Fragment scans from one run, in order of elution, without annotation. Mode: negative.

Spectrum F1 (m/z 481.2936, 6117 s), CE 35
m/z 463.539[1000],435.479[593],331.145[534],281.071[433],449.439[346],437.529[268],299.370[222],419.328[219],462.759[218],423.494[147],168.987[131],465.378[105],219.042[101],407.494[93]

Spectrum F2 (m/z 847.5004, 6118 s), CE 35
m/z 701.555[1000],683.650[69]

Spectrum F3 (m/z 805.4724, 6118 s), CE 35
m/z 758.459[1000],759.569[626]

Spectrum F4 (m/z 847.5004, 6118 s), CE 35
m/z 701.554[1000],702.620[435],683.647[55]

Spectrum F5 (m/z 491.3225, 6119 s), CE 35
m/z 475.361[1000],446.762[491],445.522[404],456.004[282],473.496[269],357.094[249],447.690[217],454.250[166],343.187[140],255.299[123],474.256[100],448.476[98],465.257[89],407.111[86]

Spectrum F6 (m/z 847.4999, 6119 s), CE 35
m/z 701.566[1000],683.645[63]

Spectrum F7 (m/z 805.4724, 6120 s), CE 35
m/z 758.454[1000],759.487[455],776.151[54]

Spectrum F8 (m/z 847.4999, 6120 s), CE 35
m/z 701.560[1000],702.550[379],683.530[51]

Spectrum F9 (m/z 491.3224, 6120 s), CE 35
m/z 445.467[1000],475.407[794],474.534[403],448.472[379],477.249[308],473.344[302],343.089[275],456.374[244],345.423[180],476.233[153],293.187[142],449.442[138],358.402[114],255.215[110]

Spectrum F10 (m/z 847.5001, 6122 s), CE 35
m/z 701.581[1000],702.564[391],683.588[65]

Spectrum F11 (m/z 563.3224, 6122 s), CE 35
m/z 269.099[1000],255.242[692],431.267[210],163.036[68],443.187[51]

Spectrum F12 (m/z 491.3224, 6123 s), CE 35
m/z 445.665[1000],475.520[738],474.508[302],473.463[291],447.468[287],446.427[262],448.441[207],456.120[174],476.525[153],343.062[144],345.322[130],361.290[122],429.468[106],430.465[72]

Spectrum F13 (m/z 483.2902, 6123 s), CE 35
m/z 465.450[1000],464.695[619],439.717[268],423.431[187],449.971[153],401.398[147],293.336[141],447.372[125],286.133[123],451.085[116],454.394[112],255.122[109],283.190[109],375.195[105]

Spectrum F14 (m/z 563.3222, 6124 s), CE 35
m/z 269.074[1000],431.209[246],163.005[150]

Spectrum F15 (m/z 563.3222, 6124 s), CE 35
m/z 255.249[1000],256.323[422],270.187[380],269.145[274],163.044[180],432.345[78]

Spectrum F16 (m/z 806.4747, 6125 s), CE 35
m/z 759.483[1000],760.504[979],787.973[93],788.697[41]

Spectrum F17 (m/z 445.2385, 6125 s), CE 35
m/z 401.369[1000],381.146[776],388.368[611],427.389[598],400.474[388],426.293[369],417.412[337],439.264[328],144.987[308],383.337[256],407.409[241],429.423[215],408.276[186],387.142[183]

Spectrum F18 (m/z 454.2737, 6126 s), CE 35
m/z 408.368[1000],407.360[269]

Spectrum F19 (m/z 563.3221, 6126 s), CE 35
m/z 269.095[1000],163.056[120],431.213[87],311.258[44]

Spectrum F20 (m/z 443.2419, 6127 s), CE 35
m/z 407.337[1000],387.448[870],399.306[783],425.367[701],424.465[490],353.426[267],398.259[226],397.422[200],380.417[154],401.416[149],427.275[122],204.962[118],257.178[93],400.455[92]

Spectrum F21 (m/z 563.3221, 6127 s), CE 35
m/z 255.257[1000],269.094[270],270.075[235],163.040[158],432.259[97],418.362[41]

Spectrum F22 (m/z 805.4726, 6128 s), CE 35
m/z 759.548[1000],760.435[807],758.935[240],787.502[49]

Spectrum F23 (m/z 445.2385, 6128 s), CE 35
m/z 380.964[1000],407.390[537],388.323[401],401.284[363],427.398[327],409.270[246],437.224[128],389.364[123],145.005[114],355.353[114],387.042[114],327.309[113],400.154[92],277.242[81]

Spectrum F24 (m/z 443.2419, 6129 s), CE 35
m/z 407.309[1000],399.391[698],387.359[564],425.400[548],424.378[434],398.330[206],381.375[158],205.154[157],230.896[126],389.436[106],313.307[104],353.007[70],347.341[69],414.433[67]

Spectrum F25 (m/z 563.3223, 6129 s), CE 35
m/z 256.275[1000],270.160[834],269.087[655],163.143[289],432.318[156],546.168[118],164.103[77],519.485[75],417.300[69],520.513[45]

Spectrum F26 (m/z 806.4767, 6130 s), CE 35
m/z 760.439[1000],759.489[441],787.640[64],778.331[43]

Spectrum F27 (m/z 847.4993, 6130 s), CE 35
m/z 702.565[1000],701.697[321],703.588[279],684.565[72]

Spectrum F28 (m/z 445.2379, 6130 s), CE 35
m/z 381.067[1000],427.467[468],401.411[430],407.431[255],409.330[219],383.316[204],388.266[204],341.301[193],389.368[172],400.350[147],430.429[147],408.655[124],309.355[103],339.400[98]

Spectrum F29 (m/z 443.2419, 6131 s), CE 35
m/z 407.458[1000],425.341[839],387.424[626],399.356[412],397.045[223],355.439[199],437.271[188],204.970[170],424.288[158],427.380[158],295.272[137],408.446[118],389.187[117],359.080[115]

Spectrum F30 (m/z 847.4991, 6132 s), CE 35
m/z 702.591[1000],701.720[294],703.573[237],684.633[58]

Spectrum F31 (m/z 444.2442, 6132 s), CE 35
m/z 425.333[1000],387.339[915],399.704[526],388.185[378],426.383[378],439.360[322],354.338[217],205.123[196],390.181[134],407.383[123],339.244[121],370.191[109],353.370[109],401.349[108]

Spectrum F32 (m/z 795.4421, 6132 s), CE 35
m/z 749.550[1000],748.591[827],731.082[537],759.412[340],751.082[56]

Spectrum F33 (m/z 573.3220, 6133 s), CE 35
m/z 519.507[1000],529.235[47],555.578[42]

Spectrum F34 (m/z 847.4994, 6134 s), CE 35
m/z 702.575[1000],701.583[232],703.636[214],684.647[66]

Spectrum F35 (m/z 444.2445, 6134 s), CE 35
m/z 426.179[1000],407.344[905],399.381[770],408.056[753],425.356[574],400.478[538],415.458[399],385.442[387],149.116[356],205.256[303],233.207[300],427.389[277],346.288[256],390.393[223]

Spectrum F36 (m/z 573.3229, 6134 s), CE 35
m/z 519.545[1000],555.565[46],529.056[40]

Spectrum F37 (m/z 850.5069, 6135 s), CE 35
m/z 703.545[1000],702.600[351],704.565[181],701.656[113],685.613[65]

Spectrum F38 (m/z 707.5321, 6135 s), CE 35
m/z 299.210[1000],653.574[992],689.640[726],635.581[451],662.978[387],688.670[306],671.187[299],645.338[292],619.382[243],661.269[194],451.493[180],621.071[180],649.650[178],253.054[178]

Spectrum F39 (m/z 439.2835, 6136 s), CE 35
m/z 421.368[1000],395.396[338],393.440[79],377.667[59],339.312[54],401.000[44],411.457[44],422.232[41]

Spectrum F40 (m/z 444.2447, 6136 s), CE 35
m/z 387.321[1000],425.707[689],408.270[640],400.369[428],407.456[317],354.314[309],399.693[253],381.156[212],232.228[165],357.786[155],363.231[134],353.351[126],427.426[124],188.226[123]

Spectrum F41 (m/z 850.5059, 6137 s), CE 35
m/z 703.638[1000],702.719[450],704.615[187],701.693[77],685.491[65]

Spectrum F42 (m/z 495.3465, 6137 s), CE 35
m/z 431.139[1000],477.472[800],463.439[292],476.662[250],478.368[192],479.342[190],451.371[178],450.731[115],480.251[107],449.257[95],459.302[82],435.054[76],432.894[65],423.316[56]

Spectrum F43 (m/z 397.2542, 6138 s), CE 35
m/z 379.260[1000],325.370[746],353.104[516],313.356[516],377.150[516],355.278[192],231.184[162],337.405[127],369.277[120],361.048[85],209.268[84],309.333[64],269.284[63],177.075[61]

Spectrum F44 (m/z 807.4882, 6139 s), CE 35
m/z 761.395[1000],760.526[658],788.926[348],789.731[178],759.828[130],763.726[122],749.511[116],771.528[111],719.765[93],778.965[91],606.306[89],553.793[87],745.456[76],747.950[70]

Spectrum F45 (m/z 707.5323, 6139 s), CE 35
m/z 653.511[1000],299.220[885],689.689[818],688.904[582],465.353[370],635.257[334],661.427[304],351.182[287],605.658[284],559.287[254],690.439[223],651.723[216],648.892[212],633.095[209]

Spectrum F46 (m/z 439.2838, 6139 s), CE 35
m/z 421.366[1000],377.654[180],411.417[157],379.427[68],394.438[63],155.136[47]

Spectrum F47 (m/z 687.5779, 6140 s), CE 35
m/z 641.833[1000],643.529[317],669.496[159],357.071[96],655.280[72],375.107[62],615.461[61],287.165[50]

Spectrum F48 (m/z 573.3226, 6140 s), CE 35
m/z 519.545[1000]

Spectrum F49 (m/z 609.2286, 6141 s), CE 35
m/z 533.267[1000],577.055[322],565.493[50]

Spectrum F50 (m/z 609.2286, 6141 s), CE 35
m/z 534.309[1000],533.333[669],578.211[331],577.104[230],565.489[56]

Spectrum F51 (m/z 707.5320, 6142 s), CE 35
m/z 689.742[1000],299.346[903],661.325[478],653.201[476],663.550[381],662.764[366],671.479[353],688.439[352],623.457[274],675.561[226],635.376[209],609.345[203],647.852[197],463.195[194]

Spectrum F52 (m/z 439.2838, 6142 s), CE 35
m/z 421.408[1000],395.409[511],377.334[175],379.044[169],411.376[154],393.268[140],420.779[139],422.501[119],409.446[60],365.246[53],361.402[43],166.944[41],351.368[41]

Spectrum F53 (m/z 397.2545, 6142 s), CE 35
m/z 379.167[1000],343.245[847],353.267[817],325.404[730],351.399[473],361.221[236],377.442[216],313.184[171],379.849[134],355.170[121],373.290[105],345.352[94],335.266[87],352.274[85]

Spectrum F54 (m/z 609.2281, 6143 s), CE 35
m/z 533.334[1000],577.173[237],532.358[97],576.321[46]

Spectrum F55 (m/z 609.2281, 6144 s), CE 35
m/z 534.292[1000],533.315[781],577.106[313],578.219[301]

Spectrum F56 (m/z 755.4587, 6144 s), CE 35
m/z 701.676[1000],709.295[89],711.590[62],737.222[54],651.570[51],723.477[47],665.580[46]

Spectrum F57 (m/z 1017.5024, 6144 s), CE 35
m/z 999.239[1000],1000.018[986],955.550[566],298.327[565],985.855[548],973.613[449],1000.756[436],552.367[377],998.569[365],969.554[297],820.203[263],971.805[254],447.341[254],804.072[250]

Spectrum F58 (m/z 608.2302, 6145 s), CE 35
m/z 532.373[1000],576.062[232],564.414[110],589.760[87],531.403[72]

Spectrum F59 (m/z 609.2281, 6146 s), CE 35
m/z 533.359[1000],577.217[248],532.467[107],576.583[91]

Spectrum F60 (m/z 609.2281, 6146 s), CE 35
m/z 533.321[1000],534.329[468],577.117[343],578.186[133]

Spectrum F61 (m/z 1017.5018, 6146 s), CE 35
m/z 981.884[1000],999.207[590],973.615[532],944.698[417],928.911[417],999.923[396],956.284[335],971.818[300],909.701[300],629.373[295],984.326[295],899.602[238],583.517[220],599.205[214]

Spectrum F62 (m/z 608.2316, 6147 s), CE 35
m/z 532.323[1000],576.205[256],589.581[96],564.243[78]

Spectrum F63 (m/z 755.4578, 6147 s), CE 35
m/z 701.713[1000],709.409[178],587.195[111],663.147[59]

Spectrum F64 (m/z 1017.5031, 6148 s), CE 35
m/z 998.921[1000],723.730[523],973.616[497],882.099[463],999.834[438],373.330[338],775.134[323],401.200[320],686.582[257],982.019[246],804.880[245],862.651[232],877.777[228],719.889[228]

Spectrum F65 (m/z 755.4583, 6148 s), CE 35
m/z 701.650[1000],709.332[254],663.087[157],711.720[116],609.581[70],695.696[55],683.301[55],737.908[55],728.018[53]

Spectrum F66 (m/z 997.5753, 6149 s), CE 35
m/z 980.706[1000],979.823[454],953.593[192],873.393[144],951.805[135],935.882[118],737.311[116],651.543[115],974.282[101],930.856[100],444.326[85],668.531[81],678.317[69],947.781[68]

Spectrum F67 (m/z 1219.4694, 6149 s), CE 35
m/z 1072.943[1000],869.643[558],547.406[450],532.501[403],533.245[397],1173.752[323],1155.344[272],1062.231[260],1168.821[256],699.663[238],1201.184[235],952.650[230],1185.159[189],518.702[175]

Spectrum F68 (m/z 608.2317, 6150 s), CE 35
m/z 532.408[1000],576.289[171],564.433[133],589.593[93],563.398[79],575.403[77],545.591[40]

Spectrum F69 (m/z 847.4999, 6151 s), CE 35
m/z 701.582[1000],683.600[68]

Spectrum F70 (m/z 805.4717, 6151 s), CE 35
m/z 758.476[1000],759.484[294],775.998[42]

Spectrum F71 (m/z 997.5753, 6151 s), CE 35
m/z 951.459[1000],979.635[946],953.764[462],980.770[430],933.152[423],865.731[396],978.522[375],953.076[369],911.666[289],676.539[270],667.375[270],637.617[267],786.972[242],583.340[239]

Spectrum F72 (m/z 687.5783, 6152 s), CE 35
m/z 641.670[1000],643.684[131],669.361[99],599.262[79],300.167[57],331.164[50],627.378[49],615.461[46]

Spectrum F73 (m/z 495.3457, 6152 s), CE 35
m/z 477.368[1000],431.103[739],479.379[325],478.508[213],450.900[166],480.368[81],449.514[74],459.258[71],435.652[69],486.816[67],457.437[58],337.210[51],463.342[49],466.998[49]

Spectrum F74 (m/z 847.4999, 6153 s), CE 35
m/z 701.520[1000],683.574[85]

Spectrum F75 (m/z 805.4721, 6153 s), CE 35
m/z 758.518[1000],759.491[278],776.239[42]

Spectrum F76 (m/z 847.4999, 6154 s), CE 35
m/z 701.566[1000],702.624[438],683.534[93]

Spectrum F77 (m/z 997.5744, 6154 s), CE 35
m/z 978.807[1000],980.729[922],979.772[695],673.132[273],963.125[224],908.488[219],648.726[196],777.634[196],583.209[192],457.234[182],802.685[169],866.780[164],633.598[162],978.200[154]

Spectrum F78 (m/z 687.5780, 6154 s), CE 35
m/z 641.731[1000],655.609[279],669.390[223],643.530[167],627.623[89],637.564[71],333.040[57],611.540[50],299.125[48],670.378[46],603.630[46],625.265[41]

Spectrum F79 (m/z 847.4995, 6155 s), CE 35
m/z 701.542[1000],683.592[64]

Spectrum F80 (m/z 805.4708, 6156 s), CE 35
m/z 758.503[1000],759.525[455]

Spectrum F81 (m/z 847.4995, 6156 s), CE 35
m/z 701.562[1000],702.535[391],683.594[66]

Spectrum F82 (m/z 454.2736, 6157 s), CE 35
m/z 408.393[1000],407.475[428],436.320[47]

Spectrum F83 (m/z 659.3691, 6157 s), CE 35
m/z 615.428[1000]

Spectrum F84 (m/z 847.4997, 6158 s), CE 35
m/z 701.556[1000],702.562[414],683.596[84]

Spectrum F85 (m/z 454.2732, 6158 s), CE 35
m/z 408.434[1000],407.382[391],436.107[47]

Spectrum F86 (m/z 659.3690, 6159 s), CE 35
m/z 615.438[1000]

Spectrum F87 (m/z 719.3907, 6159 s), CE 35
m/z 675.485[1000],701.391[848],657.533[457],625.509[376],353.251[344],389.188[225],363.188[184],345.130[156],335.150[146],599.349[141],659.489[107],309.226[105],615.556[82],249.171[82]

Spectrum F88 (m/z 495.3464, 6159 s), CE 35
m/z 477.392[1000],431.055[822],451.501[289],478.724[221],463.370[214],476.372[197],479.425[189],435.476[157],480.418[144],182.953[90],419.400[69],449.468[61],459.537[52],153.095[50]

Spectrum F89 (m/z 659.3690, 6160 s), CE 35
m/z 615.404[1000]

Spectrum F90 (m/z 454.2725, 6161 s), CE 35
m/z 408.382[1000],407.487[268],435.313[54],436.126[51]

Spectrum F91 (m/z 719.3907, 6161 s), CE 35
m/z 701.424[1000],675.504[861],657.530[570],625.430[341],363.197[288],353.265[255],389.164[226],659.562[165],345.173[163],700.442[149],599.455[138],674.214[116],313.053[97],287.146[94]

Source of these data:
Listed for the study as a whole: Petroselinum crispum, blank sample
Instrument: LTQ-FT (Thermo Fisher Scientific)
Run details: tissue: shoot; organism: Petroselinum crispum; cultivar: Paramount
Dataset: LC-MS analysis of parsley
